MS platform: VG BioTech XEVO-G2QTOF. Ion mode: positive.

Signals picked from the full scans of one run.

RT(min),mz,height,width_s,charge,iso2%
2.42,130.966,5.2e2,9,-,-
2.42,333.149,5.2e2,5,-,-
2.42,186.956,3.6e2,3,-,-
2.42,346.032,3.5e2,3,-,-
2.42,112.017,2.4e2,4,-,-
2.42,128.107,1.8e2,14,-,-
2.42,143.040,1.5e2,9,-,-
2.43,155.033,6.9e2,4,-,-
2.43,137.023,5.0e2,3,-,-
2.43,143.034,1.9e2,5,-,-
2.44,115.039,5.9e2,5,-,-
2.44,424.174,3.3e2,5,-,-
2.44,337.140,1.6e2,2,-,-
2.44,188.957,1.3e2,5,-,-
2.44,278.612,3.1e2,7,-,-
2.45,163.039,8.3e2,6,-,-
2.45,177.054,7.4e2,4,1,-
2.45,661.169,4.9e2,4,-,-
2.45,195.066,4.9e2,4,-,-
2.45,355.147,4.4e2,5,-,-
2.45,706.257,4.2e2,5,-,-
2.45,265.120,2.6e2,4,-,-
2.45,166.083,2.5e2,4,-,-
2.46,658.158,7.2e2,10,-,-
2.46,517.152,6.5e2,4,-,-
2.46,674.147,4.7e2,10,-,-
2.46,317.102,1.9e2,3,-,-
2.46,662.270,1.8e2,3,-,-
2.46,482.201,1.6e2,11,-,-
2.47,674.158,4.9e2,5,1,28
2.47,158.083,2.4e2,2,-,-
2.47,182.081,2.2e2,6,-,-
2.47,139.001,1.8e2,2,-,-
2.47,596.165,1.6e2,5,-,-
2.47,498.188,1.5e2,4,-,-
2.48,159.027,4.0e2,4,-,-
2.48,692.163,3.5e2,4,-,-
2.48,141.962,3.3e2,3,-,-
2.48,199.983,1.6e2,4,-,-
2.48,596.177,1.6e2,7,-,-
2.49,322.210,3.1e2,6,-,-
2.49,178.053,1.7e2,3,-,-
2.49,354.119,1.4e2,3,-,-
2.49,125.065,6.1e2,5,-,-
2.49,254.088,2.5e2,8,-,-
2.49,355.100,1.3e2,4,-,-
2.50,194.116,2.9e2,4,-,-
2.50,498.206,1.4e2,8,-,-
2.51,275.020,4.4e2,5,-,-
2.51,658.148,4.2e2,9,1,-
2.51,232.097,3.8e2,3,-,-
2.51,202.952,3.6e2,5,-,-
2.51,508.188,2.4e2,4,-,-
2.51,662.180,1.6e2,10,-,-
2.51,334.177,1.6e2,5,-,-
2.51,468.647,1.5e2,4,-,-
2.51,509.190,1.4e2,3,-,-
2.52,277.597,3.9e2,7,-,-
2.52,184.098,3.9e2,3,-,-
2.52,838.293,3.1e2,2,-,-
2.52,147.043,3.1e2,4,-,-
2.52,220.051,2.7e2,7,-,-
2.52,362.168,2.3e2,4,-,-
2.52,130.010,1.9e2,7,-,-
2.52,183.068,1.6e2,5,-,-
2.53,341.172,4.9e2,3,-,-
2.53,102.011,1.3e2,14,-,-
2.56,139.001,1.3e2,4,-,-
2.57,206.044,6.3e2,4,-,-
2.58,204.032,6.0e2,6,-,-
2.58,454.645,5.6e2,5,-,-
2.58,281.097,4.1e2,2,-,-
2.58,171.994,2.1e2,14,-,-
2.58,154.991,2.0e2,6,-,-
2.58,143.037,1.6e2,5,-,-
2.58,155.072,1.4e2,4,-,-
2.59,344.196,2.0e2,2,-,-
2.59,130.966,4.9e2,5,-,-
2.59,169.976,3.2e2,15,-,-
2.59,202.950,2.8e2,2,-,-
2.59,116.069,1.7e2,15,-,-
2.59,115.039,1.5e2,3,-,-
2.59,156.966,1.4e2,8,-,-
2.59,691.260,1.4e2,1,-,-
2.60,181.106,2.1e2,3,-,-
2.61,248.090,2.1e2,3,-,-
2.61,663.246,1.7e2,2,-,-
2.61,387.649,1.5e2,1,-,-
2.61,115.073,3.2e2,2,-,-
2.61,186.952,3.2e2,3,-,-
2.61,158.116,2.9e2,5,-,-
2.61,182.985,2.8e2,9,-,-
2.61,267.170,2.6e2,2,-,-
2.61,355.095,2.2e2,1,-,-
2.61,418.151,2.0e2,3,-,-
2.61,179.068,1.9e2,2,-,-
2.62,510.195,6.2e2,4,-,-
2.62,158.003,4.9e2,11,-,-
2.62,690.258,4.1e2,3,-,-
2.62,483.174,3.6e2,3,-,-
2.62,603.220,3.2e2,3,-,-
2.62,251.144,3.0e2,1,-,-
2.62,239.148,1.7e2,2,-,-
2.62,674.161,1.3e2,2,-,-
2.62,128.950,4.1e2,11,-,-
2.62,660.162,3.6e2,1,-,-
2.62,202.953,3.2e2,6,-,-
2.62,418.162,3.1e2,7,-,-
2.62,171.103,2.6e2,1,-,-
2.62,138.053,2.2e2,1,-,-
2.63,455.137,1.8e2,1,-,-
2.63,387.135,1.7e2,3,-,-
2.63,375.177,1.7e2,3,-,-
2.63,127.076,1.6e2,4,-,-
2.63,333.096,1.3e2,3,-,-
2.63,454.648,6.7e2,3,-,-
2.63,115.076,3.8e2,2,-,-
2.63,596.183,1.9e2,7,-,-
2.63,143.037,1.8e2,2,-,-
2.64,510.203,3.4e2,5,-,-
2.64,113.963,2.0e2,8,-,-
2.64,334.181,1.9e2,3,-,-
2.64,705.177,1.6e2,3,1,-
2.64,483.687,1.5e2,2,-,-
2.64,492.154,7.7e2,5,-,-
2.64,165.090,6.9e2,5,-,-
2.64,111.020,2.9e2,5,-,-
2.64,169.979,2.0e2,5,-,-
2.64,449.034,1.8e2,7,-,-
2.64,127.074,1.8e2,10,-,-
2.64,154.989,1.5e2,1,-,-
2.65,455.149,3.2e2,5,-,-
2.65,601.210,2.2e2,5,-,-
2.65,151.071,3.0e2,5,-,-
2.65,454.134,3.0e2,11,-,-
2.65,449.044,2.8e2,6,1,-
2.65,182.117,2.5e2,5,-,-
2.65,193.070,1.7e2,9,-,-
2.65,129.054,1.3e2,5,-,-
2.67,229.154,7.7e2,9,-,-
2.67,762.104,4.7e2,6,-,-
2.67,151.077,3.2e2,6,-,-
2.67,515.120,2.0e2,9,-,-
2.67,147.931,1.4e2,9,-,-
2.71,461.192,8.1e2,9,1,-
2.71,354.095,6.7e2,8,-,-
2.71,763.110,5.1e2,5,-,-
2.71,337.094,4.2e2,4,-,-
2.71,707.173,3.7e2,6,-,-
2.71,483.179,3.0e2,9,-,-
2.71,517.132,2.3e2,6,-,-
2.71,157.050,2.3e2,7,-,-
2.71,207.105,2.0e2,7,-,-
2.71,120.994,1.7e2,5,-,-
2.71,193.134,1.4e2,6,-,-
2.72,460.161,4.6e2,8,-,-
2.72,1115.215,3.7e2,4,-,-
2.72,147.043,2.1e2,4,-,-
2.72,707.188,1.7e2,12,-,-
2.72,498.015,1.6e2,6,-,-
2.72,500.237,1.6e2,6,-,-
2.74,364.137,2.2e2,9,-,-
2.74,408.013,1.8e2,4,-,-
2.76,132.045,5.1e2,3,-,-
2.77,658.143,6.1e2,9,-,-
2.77,182.570,3.3e2,8,-,-
2.78,601.201,3.7e2,11,-,-
2.80,692.171,3.9e2,13,1,-
2.80,692.148,3.7e2,7,-,-
2.80,128.108,1.7e2,16,-,-
2.84,129.055,1.4e2,10,-,-
2.85,105.069,8.0e2,7,-,-
2.85,674.152,5.2e2,14,1,27
2.85,120.058,3.2e2,6,-,-
2.85,709.196,2.6e2,8,-,-
2.86,387.146,4.9e2,4,-,-
2.86,135.046,2.8e2,6,-,-
2.88,557.277,1.6e2,4,-,-
2.88,676.173,1.5e2,14,-,-
2.89,395.073,5.7e2,5,-,-
2.89,454.144,3.4e2,23,-,-
2.89,320.161,3.4e2,8,-,-
2.89,430.237,2.7e2,11,-,-
2.89,209.114,1.9e2,4,-,-
2.89,455.644,1.6e2,6,-,-
2.89,462.177,1.4e2,10,-,-
2.91,387.647,2.2e2,5,-,-
2.91,515.120,1.9e2,5,-,-
2.93,454.647,6.8e2,13,-,-
2.94,183.065,5.9e2,4,-,-
2.94,627.153,2.6e2,6,-,-
2.94,483.174,2.1e2,6,-,-
2.94,661.159,1.4e2,4,-,-
2.97,461.192,6.5e2,8,1,-
2.97,603.206,1.7e2,4,-,-
2.97,121.065,1.4e2,5,-,-
2.98,514.193,3.4e2,4,1,-
2.98,205.097,2.7e2,4,-,-
2.98,674.144,2.6e2,7,-,-
2.99,235.148,6.0e2,2,-,-
2.99,460.166,2.1e2,6,-,-
2.99,494.173,1.5e2,8,-,-
2.99,438.143,7.6e2,5,-,-
2.99,490.172,4.7e2,3,1,-
2.99,455.151,3.4e2,8,-,-
2.99,603.222,2.8e2,5,-,-
2.99,130.009,1.9e2,8,-,-
2.99,692.181,1.8e2,2,-,-
3.00,773.229,5.8e2,1,-,-
3.00,339.046,2.3e2,2,-,-
3.00,182.984,2.3e2,12,-,-
3.00,279.138,2.0e2,1,-,-
3.00,343.085,1.7e2,2,-,-
3.00,822.291,1.6e2,2,-,-
3.00,128.951,3.4e2,10,-,-
3.00,202.952,2.5e2,7,-,-
3.00,497.110,1.6e2,1,-,-
3.00,532.189,1.4e2,3,-,-
3.01,660.180,5.7e2,7,-,-
3.01,158.002,4.4e2,4,-,-
3.01,139.040,4.1e2,5,-,-
3.01,110.021,3.9e2,6,-,-
3.01,111.020,3.9e2,8,-,-
3.01,330.137,2.9e2,4,-,-
3.01,186.955,2.8e2,4,-,-
3.01,153.055,2.5e2,2,-,-
3.01,340.198,2.5e2,2,-,-
3.01,461.195,2.1e2,6,-,-
3.01,661.171,1.9e2,3,-,-
3.01,182.080,1.7e2,7,-,-
3.01,98.984,1.6e2,12,-,-
3.01,603.216,3.8e2,7,-,-
3.01,219.173,2.3e2,7,-,-
3.01,454.636,2.1e2,7,-,-
3.01,130.158,1.5e2,2,-,-
3.02,130.966,4.5e2,6,-,-
3.02,399.178,3.0e2,4,-,-
3.03,207.064,5.2e2,3,-,-
3.03,469.163,1.8e2,7,-,-
3.03,840.297,1.5e2,9,-,-
3.03,144.081,1.4e2,8,-,-
3.03,129.089,1.4e2,4,-,-
3.04,339.106,7.9e2,6,-,-
3.04,193.047,5.9e2,7,-,-
3.04,450.110,5.8e2,6,-,-
3.04,207.101,3.6e2,8,-,-
3.04,502.257,2.7e2,4,-,-
3.04,854.357,1.7e2,10,-,-
3.04,141.955,1.5e2,8,-,-
3.06,190.048,6.2e2,5,-,-
3.06,468.145,5.4e2,5,-,-
3.10,179.032,6.8e2,8,-,-
3.10,707.186,3.1e2,8,-,-
3.10,515.117,2.6e2,10,-,-
3.10,183.067,2.2e2,13,-,-
3.10,246.044,2.0e2,7,-,-
3.10,270.012,1.9e2,5,-,-
3.10,135.043,1.7e2,6,-,-
3.12,449.041,2.3e2,6,-,-
3.12,129.054,1.5e2,9,-,-
3.14,354.105,1.7e2,8,-,-
3.15,340.192,5.4e2,5,-,-
3.15,335.121,5.1e2,5,-,-
3.15,612.153,4.9e2,5,-,-
3.15,148.046,4.5e2,3,-,-
3.15,358.206,2.4e2,9,-,-
3.15,220.156,1.4e2,4,-,-
3.16,611.146,6.2e2,7,-,-
3.17,594.125,1.7e2,8,-,-
3.19,316.163,2.3e2,4,-,-
3.19,428.138,1.8e2,9,-,-
3.19,478.164,1.5e2,8,-,-
3.20,127.076,2.7e2,5,-,-
3.20,461.198,1.8e2,7,-,-
3.23,603.231,2.9e2,6,-,-
3.23,288.021,2.5e2,7,-,-
3.23,182.987,1.9e2,17,-,-
3.23,165.092,1.9e2,12,-,-
3.25,131.085,5.6e2,8,-,-
3.25,504.240,5.4e2,3,-,-
3.25,454.650,2.9e2,7,-,-
3.25,217.158,2.8e2,14,-,-
3.25,452.158,1.8e2,11,-,-
3.26,121.065,8.0e2,5,-,-
3.26,279.137,6.8e2,5,-,-
3.26,508.125,6.3e2,8,-,-
3.26,217.150,3.9e2,6,-,-
3.26,149.095,3.7e2,12,-,-
3.26,145.049,3.1e2,5,-,-
3.26,201.167,2.7e2,7,-,-
3.28,457.075,5.3e2,4,-,-
3.28,171.991,2.1e2,13,-,-
3.28,97.027,2.0e2,5,-,-
3.28,145.101,1.4e2,15,-,-
3.29,356.197,4.1e2,7,-,-
3.29,406.167,3.2e2,12,-,-
3.31,110.020,3.7e2,6,-,-
3.31,376.223,2.2e2,4,-,-
3.33,640.280,2.5e2,5,-,-
3.33,273.177,1.7e2,7,-,-
3.33,497.120,1.6e2,13,-,-
3.33,411.165,1.4e2,6,-,-
3.33,98.983,1.3e2,12,-,-
3.34,158.002,3.6e2,22,-,-
3.34,410.028,2.3e2,9,-,-
3.34,130.049,1.7e2,24,-,-
3.34,406.193,1.5e2,7,-,-
3.34,494.170,1.4e2,7,-,-
3.37,434.240,5.5e2,4,-,-
3.37,167.107,4.9e2,11,-,-
3.37,173.132,4.3e2,6,-,-
3.37,461.159,4.1e2,9,-,-
3.37,407.138,3.2e2,4,-,-
3.38,181.050,8.2e2,6,-,-
3.38,197.116,4.8e2,6,-,-
3.38,191.143,2.1e2,7,-,-
3.38,141.960,1.8e2,6,-,-
3.38,411.153,1.7e2,8,-,-
3.40,193.072,7.4e2,4,-,-
3.40,400.159,4.2e2,4,-,-
3.40,158.005,3.9e2,11,-,-
3.40,408.016,3.8e2,4,-,-
3.40,145.028,2.9e2,14,-,-
3.40,180.040,2.9e2,4,-,-
3.40,384.109,2.7e2,5,-,-
3.40,608.280,2.5e2,4,-,-
3.40,171.100,1.9e2,11,-,-
3.41,385.110,5.9e2,5,-,-
3.41,398.144,4.8e2,4,-,-
3.41,707.187,3.0e2,7,-,-
3.41,470.224,2.8e2,4,-,-
3.41,288.014,2.5e2,4,-,-
3.41,370.106,2.4e2,4,-,-
3.41,157.049,2.3e2,5,-,-
3.41,111.044,2.1e2,4,-,-
3.41,762.120,1.8e2,4,-,-
3.42,149.023,5.2e2,4,-,-
3.42,207.065,4.5e2,4,-,-
3.42,603.237,2.3e2,3,-,-
3.42,139.038,2.3e2,4,-,-
3.42,129.055,1.8e2,10,-,-
3.42,121.067,1.5e2,10,-,-
3.44,603.216,5.0e2,7,-,-
3.44,606.270,4.0e2,8,-,-
3.44,468.207,3.1e2,4,-,-
3.44,750.337,2.6e2,3,-,-
3.44,112.018,1.9e2,16,-,-
3.44,148.060,1.6e2,8,-,-
3.44,515.110,1.6e2,10,-,-
3.44,151.077,1.4e2,5,-,-
3.45,357.613,2.9e2,3,-,-
3.45,130.963,2.2e2,6,-,-
3.45,461.153,2.1e2,4,-,-
3.45,595.152,1.8e2,8,-,-
3.45,604.211,1.7e2,3,-,-
3.45,622.273,1.6e2,2,-,-
3.46,381.230,3.8e2,2,-,-
3.46,240.158,2.4e2,7,-,-
3.46,85.027,1.4e2,5,-,-
3.46,201.164,8.1e2,4,-,-
3.46,225.150,3.1e2,6,-,-
3.46,229.146,2.6e2,4,-,-
3.46,437.114,2.1e2,4,-,-
3.46,624.273,1.7e2,4,-,-
3.46,195.070,1.6e2,3,-,-
3.46,757.210,1.6e2,14,-,-
3.46,102.013,1.5e2,8,-,-
3.47,189.128,3.2e2,3,-,-
3.47,149.095,3.0e2,3,-,-
3.47,400.206,2.7e2,5,-,-
3.47,128.951,2.3e2,3,-,-
3.47,217.162,2.3e2,8,-,-
3.47,163.061,2.2e2,4,-,-
3.47,135.115,2.2e2,4,-,-
3.47,151.075,2.0e2,2,-,-
3.47,824.325,1.5e2,3,-,-
3.48,400.221,7.8e2,3,-,-
3.48,381.226,5.9e2,5,-,-
3.48,387.198,5.4e2,4,-,-
3.48,428.244,4.9e2,3,-,-
3.48,163.107,2.7e2,4,-,-
3.48,161.132,2.6e2,5,-,-
3.48,432.260,2.5e2,4,-,-
3.48,127.038,1.9e2,5,-,-
3.48,660.166,1.8e2,4,-,-
3.48,127.075,1.7e2,3,-,-
3.50,113.059,2.6e2,4,-,-
3.50,145.051,2.3e2,4,-,-
3.50,422.143,1.6e2,4,-,-
3.50,165.127,1.3e2,4,-,-
3.51,141.055,3.6e2,4,-,-
3.51,241.067,2.1e2,4,-,-
3.51,186.959,2.0e2,7,-,-
3.51,195.062,1.9e2,4,-,-
3.51,355.095,1.7e2,4,-,-
3.52,203.180,2.3e2,7,-,-
3.52,447.129,1.7e2,3,-,-
3.52,223.058,1.4e2,5,-,-
3.52,312.125,2.4e2,3,-,-
3.52,182.983,1.7e2,5,-,-
